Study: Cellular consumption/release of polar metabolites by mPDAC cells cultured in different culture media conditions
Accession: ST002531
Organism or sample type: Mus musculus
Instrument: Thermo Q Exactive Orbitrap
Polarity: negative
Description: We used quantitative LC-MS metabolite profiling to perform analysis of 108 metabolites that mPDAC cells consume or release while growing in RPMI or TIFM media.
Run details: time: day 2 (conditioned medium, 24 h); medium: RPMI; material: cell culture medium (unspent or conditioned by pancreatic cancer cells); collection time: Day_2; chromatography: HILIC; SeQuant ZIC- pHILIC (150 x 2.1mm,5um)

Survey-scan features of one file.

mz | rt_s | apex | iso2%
77.970 | 611 | 2.8e4 | -
212.930 | 611 | 2.7e4 | -
287.914 | 611 | 2.6e4 | -
268.903 | 611 | 2.6e4 | -
314.933 | 611 | 2.4e4 | -
185.966 | 611 | 2.3e4 | -
298.916 | 611 | 2.1e4 | -
265.085 | 611 | 2.0e4 | -
310.905 | 612 | 1.5e5 | -
138.060 | 612 | 4.2e4 | -
188.941 | 612 | 4.1e4 | -
106.041 | 612 | 3.9e4 | -
105.003 | 612 | 3.6e4 | -
94.994 | 612 | 3.5e4 | -
122.969 | 612 | 3.2e4 | -
196.905 | 612 | 2.3e4 | -
298.992 | 612 | 2.3e4 | -
411.093 | 613 | 3.7e4 | -
257.048 | 613 | 3.1e4 | -
311.904 | 613 | 2.9e4 | -
312.901 | 613 | 2.6e4 | -
370.872 | 613 | 2.3e4 | -
136.045 | 615 | 8.6e4 | -
95.985 | 615 | 2.3e4 | -
423.931 | 615 | 1.9e4 | -
282.012 | 616 | 2.0e5 | -
358.991 | 616 | 1.9e5 | -
283.010 | 616 | 1.5e5 | -
249.999 | 616 | 1.2e5 | -
355.981 | 616 | 1.0e5 | -
185.024 | 616 | 6.3e4 | -
293.131 | 616 | 6.1e4 | -
237.082 | 616 | 5.7e4 | -
290.121 | 616 | 4.1e4 | -
188.095 | 616 | 4.1e4 | -
200.025 | 616 | 3.8e4 | -
423.976 | 616 | 3.6e4 | -
340.980 | 616 | 3.5e4 | -
140.920 | 616 | 3.3e4 | -
189.042 | 616 | 2.4e4 | -
127.898 | 616 | 2.4e4 | -
215.094 | 616 | 2.0e4 | -
106.043 | 617 | 1.3e5 | -
279.001 | 617 | 9.9e4 | -
280.000 | 617 | 7.3e4 | -
234.072 | 617 | 6.8e4 | -
280.009 | 617 | 6.1e4 | -
225.112 | 617 | 5.3e4 | -
256.097 | 617 | 4.1e4 | -
182.014 | 617 | 4.0e4 | -
147.039 | 617 | 3.8e4 | -
135.031 | 617 | 3.0e4 | -
201.101 | 617 | 2.3e4 | -
268.097 | 617 | 2.3e4 | -
150.024 | 618 | 2.1e5 | -
316.113 | 618 | 1.9e5 | -
219.067 | 618 | 1.7e5 | -
334.102 | 618 | 8.4e4 | -
237.008 | 618 | 6.2e4 | -
203.035 | 618 | 6.1e4 | -
290.139 | 618 | 5.8e4 | -
354.083 | 618 | 4.3e4 | -
109.050 | 618 | 3.6e4 | -
166.959 | 618 | 3.6e4 | -
142.918 | 618 | 3.0e4 | -
137.025 | 618 | 2.6e4 | -
76.035 | 619 | 6.4e4 | -
75.029 | 619 | 5.0e4 | -
172.021 | 619 | 4.3e4 | -
80.917 | 619 | 4.0e4 | -
288.999 | 619 | 2.8e4 | -
227.131 | 619 | 2.5e4 | -
405.006 | 619 | 2.5e4 | -
165.060 | 619 | 2.2e4 | -
260.838 | 619 | 2.1e4 | -
403.008 | 621 | 2.1e5 | -
151.056 | 621 | 1.5e5 | -
208.085 | 621 | 8.1e4 | -
266.942 | 621 | 7.5e4 | -
146.039 | 621 | 7.0e4 | -
238.130 | 621 | 4.4e4 | -
381.102 | 621 | 4.3e4 | -
291.051 | 621 | 3.1e4 | -
138.021 | 621 | 3.0e4 | -
469.731 | 621 | 2.7e4 | -
211.099 | 621 | 2.6e4 | -
78.036 | 621 | 2.5e4 | -
187.063 | 621 | 1.9e4 | -
317.098 | 622 | 1.8e5 | -
146.042 | 622 | 1.6e5 | -
326.030 | 622 | 1.6e5 | -
102.057 | 622 | 1.5e5 | -
326.112 | 622 | 1.4e5 | -
123.903 | 622 | 1.0e5 | -
151.074 | 622 | 9.1e4 | -
151.090 | 622 | 7.8e4 | -
151.041 | 622 | 7.0e4 | -
226.096 | 622 | 6.9e4 | -
78.960 | 622 | 6.5e4 | -
151.038 | 622 | 6.2e4 | -
324.027 | 622 | 6.0e4 | -
151.079 | 622 | 5.8e4 | -
586.764 | 622 | 3.6e4 | -
301.056 | 622 | 3.5e4 | -
146.022 | 622 | 3.2e4 | -
276.714 | 622 | 2.9e4 | -
159.067 | 622 | 2.8e4 | -
143.109 | 622 | 2.7e4 | -
384.524 | 622 | 2.7e4 | -
260.958 | 622 | 2.6e4 | -
107.594 | 622 | 2.6e4 | -
260.963 | 622 | 2.5e4 | -
108.137 | 622 | 2.5e4 | -
271.319 | 622 | 2.5e4 | -
165.602 | 622 | 2.4e4 | -
115.603 | 622 | 2.2e4 | -
99.418 | 622 | 2.0e4 | -
100.004 | 622 | 2.0e4 | -
327.027 | 623 | 1.4e5 | -
188.964 | 623 | 9.0e4 | -
263.057 | 623 | 8.4e4 | -
397.992 | 623 | 8.1e4 | -
638.017 | 623 | 7.1e4 | -
156.344 | 623 | 4.6e4 | -
124.041 | 623 | 4.4e4 | -
423.939 | 623 | 4.3e4 | -
465.161 | 623 | 3.6e4 | -
294.401 | 623 | 3.6e4 | -
250.079 | 623 | 3.4e4 | -
137.988 | 623 | 3.2e4 | -
109.795 | 623 | 2.7e4 | -
201.637 | 623 | 2.7e4 | -
146.693 | 623 | 2.6e4 | -
158.589 | 623 | 2.6e4 | -
237.872 | 623 | 2.5e4 | -
71.795 | 623 | 2.2e4 | -
111.491 | 623 | 2.2e4 | -
81.553 | 623 | 2.1e4 | -
78.090 | 623 | 2.0e4 | -
106.070 | 624 | 1.6e5 | -
347.099 | 624 | 1.2e5 | -
159.510 | 624 | 7.7e4 | -
470.177 | 624 | 5.8e4 | -
258.040 | 624 | 5.4e4 | -
335.013 | 624 | 5.0e4 | -
315.083 | 624 | 4.8e4 | -
175.063 | 624 | 4.5e4 | -
516.135 | 624 | 4.0e4 | -
301.065 | 624 | 3.7e4 | -
205.996 | 624 | 3.4e4 | -
92.470 | 624 | 3.4e4 | -
164.985 | 624 | 3.2e4 | -
197.527 | 624 | 3.0e4 | -
411.494 | 624 | 2.8e4 | -
85.182 | 624 | 2.8e4 | -
264.922 | 624 | 2.5e4 | -
88.799 | 624 | 2.5e4 | -
155.718 | 624 | 2.3e4 | -
89.206 | 624 | 2.2e4 | -
93.007 | 624 | 1.9e4 | -
86.409 | 624 | 1.9e4 | -
152.061 | 625 | 1.9e5 | -
267.013 | 625 | 1.2e5 | -
342.082 | 625 | 9.2e4 | -
147.044 | 625 | 8.0e4 | -
322.010 | 625 | 4.3e4 | -
159.450 | 625 | 4.2e4 | -
205.054 | 625 | 3.7e4 | -
469.738 | 625 | 3.2e4 | -
188.447 | 625 | 3.0e4 | -
327.035 | 625 | 2.9e4 | -
332.132 | 625 | 2.8e4 | -
113.226 | 625 | 2.6e4 | -
271.361 | 625 | 2.5e4 | -
224.268 | 625 | 2.5e4 | -
98.791 | 625 | 2.4e4 | -
130.846 | 625 | 2.1e4 | -
90.447 | 625 | 2.1e4 | -
303.135 | 626 | 2.3e5 | -
298.118 | 626 | 2.1e5 | -
149.057 | 626 | 1.5e5 | -
168.029 | 626 | 1.3e5 | -
146.052 | 626 | 1.0e5 | -
494.153 | 626 | 7.1e4 | -
332.181 | 626 | 6.2e4 | -
293.101 | 626 | 5.5e4 | -
146.066 | 626 | 5.5e4 | -
140.073 | 626 | 5.1e4 | -
85.195 | 626 | 2.9e4 | -
98.804 | 626 | 2.7e4 | -
97.521 | 626 | 2.6e4 | -
97.989 | 626 | 2.6e4 | -
128.692 | 626 | 2.5e4 | -
74.209 | 626 | 2.4e4 | -
121.884 | 626 | 2.3e4 | -
179.107 | 626 | 2.2e4 | -
329.089 | 626 | 2.0e4 | -
151.045 | 628 | 2.0e5 | -
193.047 | 628 | 1.7e5 | -
269.129 | 628 | 1.6e5 | -
193.066 | 628 | 1.4e5 | -
334.000 | 628 | 6.9e4 | -
523.378 | 628 | 4.3e4 | -
464.088 | 628 | 4.1e4 | -
177.042 | 628 | 3.7e4 | -
250.990 | 628 | 3.7e4 | -
283.109 | 628 | 3.2e4 | -
185.966 | 628 | 3.1e4 | -
250.850 | 628 | 3.1e4 | -
138.001 | 628 | 3.1e4 | -
137.953 | 628 | 2.9e4 | -
74.199 | 628 | 2.8e4 | -
111.021 | 628 | 2.7e4 | -
98.796 | 628 | 2.7e4 | -
137.996 | 628 | 2.5e4 | -
104.413 | 628 | 2.5e4 | -
79.106 | 628 | 1.9e4 | -
97.522 | 628 | 1.9e4 | -
94.978 | 629 | 1.3e5 | -
186.042 | 629 | 7.5e4 | -
213.039 | 629 | 4.6e4 | -
364.065 | 629 | 3.5e4 | -
236.079 | 629 | 3.4e4 | -
151.114 | 629 | 2.9e4 | -
116.036 | 629 | 2.7e4 | -
123.057 | 629 | 2.7e4 | -
98.799 | 629 | 2.4e4 | -
165.051 | 630 | 1.9e5 | -
136.100 | 630 | 1.4e5 | -
154.052 | 630 | 6.4e4 | -
255.068 | 630 | 4.4e4 | -
196.054 | 630 | 4.2e4 | -
865.188 | 630 | 4.1e4 | -
135.046 | 630 | 3.4e4 | -
94.773 | 630 | 2.4e4 | -
312.356 | 630 | 2.0e4 | -
256.022 | 631 | 1.1e5 | -
288.116 | 631 | 6.5e4 | -
132.025 | 631 | 6.3e4 | -
306.085 | 631 | 5.6e4 | -
144.068 | 631 | 5.1e4 | -
197.041 | 631 | 3.9e4 | -
157.052 | 631 | 2.9e4 | -
350.366 | 631 | 2.5e4 | -
205.875 | 631 | 2.4e4 | -
121.235 | 631 | 2.1e4 | -
119.313 | 631 | 1.9e4 | -
115.004 | 632 | 1.3e5 | -
310.098 | 632 | 1.2e5 | -
138.971 | 632 | 9.8e4 | -
305.081 | 632 | 4.4e4 | -
166.995 | 632 | 3.6e4 | -
225.038 | 632 | 3.4e4 | -
159.448 | 632 | 3.2e4 | -
667.433 | 632 | 2.8e4 | -
332.080 | 634 | 3.0e4 | -
81.047 | 634 | 2.6e4 | -
116.026 | 634 | 2.6e4 | -
85.178 | 634 | 1.9e4 | -
166.083 | 635 | 1.9e5 | -
638.019 | 635 | 5.4e4 | -
133.028 | 635 | 5.2e4 | -
334.994 | 635 | 4.4e4 | -
553.762 | 635 | 3.6e4 | -
369.979 | 635 | 3.4e4 | -
131.055 | 635 | 3.4e4 | -
115.951 | 635 | 3.3e4 | -
162.539 | 635 | 2.3e4 | -
74.202 | 635 | 2.3e4 | -
224.254 | 635 | 2.1e4 | -
240.019 | 636 | 3.1e4 | -
340.895 | 636 | 2.8e4 | -
87.046 | 636 | 2.7e4 | -
469.132 | 636 | 2.0e4 | -
260.720 | 636 | 1.9e4 | -
115.004 | 637 | 1.8e5 | -
269.083 | 637 | 1.4e5 | -
88.041 | 637 | 1.2e5 | -
154.013 | 637 | 8.4e4 | -
137.049 | 637 | 5.7e4 | -
209.061 | 637 | 4.4e4 | -
472.081 | 637 | 4.1e4 | -
235.971 | 637 | 3.5e4 | -
98.788 | 637 | 3.2e4 | -
141.020 | 637 | 2.8e4 | -
222.064 | 637 | 2.7e4 | -
92.471 | 637 | 2.7e4 | -
85.175 | 637 | 2.1e4 | -
354.018 | 637 | 2.0e4 | -
137.042 | 638 | 1.8e5 | -
118.034 | 638 | 1.4e5 | -
179.031 | 638 | 1.1e5 | -
436.059 | 638 | 7.4e4 | -
450.099 | 638 | 6.8e4 | -
454.113 | 638 | 6.8e4 | -
287.052 | 638 | 4.8e4 | -
94.991 | 638 | 4.6e4 | -
220.028 | 638 | 4.1e4 | -
159.569 | 638 | 3.0e4 | -
446.086 | 638 | 3.0e4 | -
201.053 | 638 | 2.7e4 | -
115.935 | 638 | 2.7e4 | -
337.002 | 638 | 2.6e4 | -
140.244 | 638 | 2.6e4 | -
265.069 | 638 | 2.5e4 | -
411.496 | 638 | 2.1e4 | -
81.552 | 638 | 2.1e4 | -
273.097 | 639 | 1.8e5 | -
163.036 | 639 | 1.4e5 | -
159.451 | 639 | 3.2e4 | -
200.953 | 639 | 2.5e4 | -
144.137 | 639 | 2.5e4 | -
167.047 | 639 | 2.4e4 | -
115.603 | 639 | 2.1e4 | -
128.998 | 639 | 2.0e4 | -
136.022 | 641 | 6.5e4 | -
136.034 | 641 | 6.1e4 | -
317.061 | 641 | 5.8e4 | -
313.047 | 641 | 4.5e4 | -
335.010 | 641 | 3.6e4 | -
339.043 | 641 | 3.5e4 | -
124.003 | 641 | 3.4e4 | -
553.783 | 641 | 3.0e4 | -
260.931 | 641 | 2.6e4 | -
98.780 | 641 | 2.5e4 | -
413.987 | 641 | 2.4e4 | -
191.058 | 641 | 2.2e4 | -
271.360 | 641 | 2.2e4 | -
115.940 | 641 | 1.9e4 | -
123.057 | 641 | 1.9e4 | -
136.059 | 642 | 1.2e5 | -
132.037 | 642 | 1.0e5 | -
196.040 | 642 | 6.0e4 | -
123.038 | 642 | 5.6e4 | -
132.038 | 642 | 4.4e4 | -
295.000 | 642 | 4.0e4 | -
75.037 | 642 | 3.2e4 | -
236.046 | 642 | 3.2e4 | -
123.990 | 642 | 3.1e4 | -
490.203 | 642 | 2.4e4 | -
184.704 | 642 | 2.4e4 | -
237.873 | 642 | 1.9e4 | -
541.275 | 642 | 1.9e4 | -
136.053 | 643 | 1.4e5 | -
312.008 | 643 | 8.8e4 | -
136.028 | 643 | 8.0e4 | -
198.020 | 643 | 6.7e4 | -
136.025 | 643 | 4.6e4 | -
465.967 | 643 | 4.0e4 | -
122.026 | 643 | 3.6e4 | -
523.370 | 643 | 3.1e4 | -
86.025 | 643 | 3.1e4 | -
132.018 | 643 | 2.5e4 | -
260.940 | 643 | 2.3e4 | -
311.011 | 644 | 1.6e5 | -
383.976 | 644 | 1.1e5 | -
353.152 | 644 | 8.1e4 | -
195.907 | 644 | 7.5e4 | -
166.016 | 644 | 7.4e4 | -
121.029 | 644 | 7.3e4 | -
309.008 | 644 | 5.2e4 | -
90.972 | 644 | 4.4e4 | -
307.995 | 644 | 4.0e4 | -
553.802 | 644 | 3.7e4 | -
662.392 | 644 | 3.6e4 | -
273.885 | 644 | 2.6e4 | -
586.758 | 644 | 2.2e4 | -
194.006 | 644 | 2.2e4 | -
130.846 | 644 | 1.9e4 | -
308.101 | 645 | 1.6e5 | -
363.986 | 645 | 1.2e5 | -
128.046 | 645 | 7.5e4 | -
306.997 | 645 | 6.3e4 | -
117.058 | 645 | 5.1e4 | -
307.102 | 645 | 4.2e4 | -
263.992 | 645 | 3.7e4 | -
146.029 | 645 | 3.5e4 | -
142.052 | 645 | 3.3e4 | -
77.970 | 645 | 3.1e4 | -
233.976 | 645 | 2.6e4 | -
469.736 | 645 | 2.6e4 | -
253.034 | 647 | 7.2e4 | -
285.021 | 647 | 4.3e4 | -
320.997 | 647 | 3.4e4 | -
274.106 | 647 | 3.4e4 | -
362.999 | 647 | 3.2e4 | -
74.025 | 647 | 2.9e4 | -
134.866 | 647 | 2.5e4 | -
281.140 | 647 | 2.2e4 | -
355.013 | 648 | 2.3e5 | -
118.042 | 648 | 2.1e5 | -
385.043 | 648 | 3.5e4 | -
133.993 | 648 | 2.4e4 | -
667.988 | 648 | 2.0e4 | -
334.000 | 649 | 2.5e4 | -
172.971 | 649 | 2.4e4 | -
227.131 | 649 | 2.3e4 | -
303.017 | 649 | 2.1e4 | -
175.026 | 650 | 2.0e5 | -
138.989 | 650 | 1.0e5 | -
